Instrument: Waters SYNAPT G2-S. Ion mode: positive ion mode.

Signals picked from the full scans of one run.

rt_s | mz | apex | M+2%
707 | 170.0927 | 1.5e3 | -
707 | 471.1818 | 1.0e3 | -
707 | 282.1542 | 8.2e2 | -
707 | 416.0356 | 6.1e2 | -
707 | 251.0448 | 4.5e2 | -
707 | 371.3263 | 4.3e2 | -
707 | 182.1907 | 3.8e2 | -
707 | 255.0940 | 3.7e2 | -
707 | 168.0478 | 3.2e2 | -
707 | 196.1326 | 3.2e2 | -
707 | 252.1241 | 3.1e2 | -
707 | 692.3628 | 2.7e2 | -
707 | 310.2210 | 2.6e2 | -
710 | 471.0580 | 9.4e2 | -
710 | 724.1146 | 7.5e2 | -
710 | 280.0959 | 5.9e2 | -
710 | 537.1655 | 5.7e2 | -
710 | 280.1894 | 5.6e2 | -
710 | 457.2698 | 4.9e2 | -
710 | 363.3092 | 4.3e2 | -
710 | 125.1079 | 4.1e2 | -
710 | 192.1377 | 3.6e2 | -
715 | 130.0504 | 1.5e3 | -
715 | 568.1852 | 1.1e3 | -
715 | 272.1710 | 8.1e2 | -
715 | 430.0874 | 8.0e2 | -
715 | 218.1499 | 6.0e2 | -
715 | 530.9940 | 4.2e2 | -
715 | 233.9146 | 4.0e2 | -
715 | 268.9799 | 3.5e2 | -
715 | 476.3047 | 3.5e2 | -
715 | 285.3342 | 3.5e2 | -
719 | 239.1493 | 6.6e2 | -
719 | 357.0625 | 5.7e2 | -
719 | 371.1004 | 5.3e2 | -
719 | 236.1484 | 4.2e2 | -
719 | 187.1441 | 3.8e2 | -
719 | 219.1864 | 3.4e2 | -
719 | 181.9981 | 3.4e2 | -
719 | 189.1595 | 2.5e2 | -
722 | 296.1691 | 8.7e2 | -
722 | 252.1704 | 7.7e2 | -
722 | 416.2224 | 7.3e2 | -
722 | 486.5010 | 5.2e2 | -
722 | 752.2348 | 4.3e2 | -
722 | 139.1238 | 3.5e2 | -
722 | 212.1643 | 3.5e2 | -
727 | 512.4136 | 6.1e2 | -
727 | 206.6535 | 4.8e2 | -
727 | 750.5191 | 3.4e2 | -
727 | 139.9511 | 2.7e2 | -
731 | 309.2159 | 8.2e2 | -
731 | 338.1434 | 6.9e2 | -
731 | 232.1403 | 6.0e2 | -
731 | 584.1555 | 4.4e2 | -
731 | 316.9774 | 3.8e2 | -
731 | 206.1386 | 3.6e2 | -
731 | 273.1702 | 3.5e2 | -
731 | 403.0721 | 3.4e2 | -
735 | 134.1179 | 1.2e3 | -
735 | 326.9657 | 7.1e2 | -
735 | 407.3347 | 4.5e2 | -
735 | 480.7758 | 4.0e2 | -
739 | 472.1785 | 1.4e3 | -
739 | 721.4968 | 1.2e3 | -
739 | 251.0459 | 3.4e2 | -
739 | 388.2530 | 2.8e2 | -
739 | 153.8600 | 2.7e2 | -
739 | 384.2214 | 2.6e2 | -
744 | 751.2270 | 7.5e2 | -
744 | 429.2360 | 7.2e2 | -
744 | 154.0863 | 4.7e2 | -
744 | 225.1457 | 4.4e2 | -
744 | 801.2462 | 4.0e2 | -
744 | 212.2018 | 3.7e2 | -
747 | 375.0969 | 9.2e2 | -
747 | 324.3250 | 5.9e2 | -
747 | 231.2516 | 3.7e2 | -
747 | 310.1504 | 3.6e2 | -
747 | 601.3235 | 3.5e2 | -
747 | 763.2036 | 3.4e2 | -
747 | 197.1287 | 3.3e2 | -
747 | 109.0768 | 2.5e2 | -
751 | 279.0105 | 6.9e2 | -
751 | 165.0880 | 3.3e2 | -
751 | 354.2871 | 3.2e2 | -
755 | 329.1931 | 1.4e3 | -
755 | 601.3297 | 7.7e2 | -
755 | 359.1236 | 6.1e2 | -
755 | 178.1437 | 5.9e2 | -
755 | 346.3099 | 5.5e2 | -
755 | 178.0030 | 4.3e2 | -
755 | 838.2370 | 4.0e2 | -
755 | 415.2540 | 3.8e2 | -
755 | 192.1391 | 3.7e2 | -
759 | 209.1664 | 8.6e2 | -
759 | 285.0008 | 4.5e2 | -
759 | 413.2598 | 4.0e2 | -
759 | 312.1652 | 3.3e2 | -
759 | 384.0622 | 3.3e2 | -
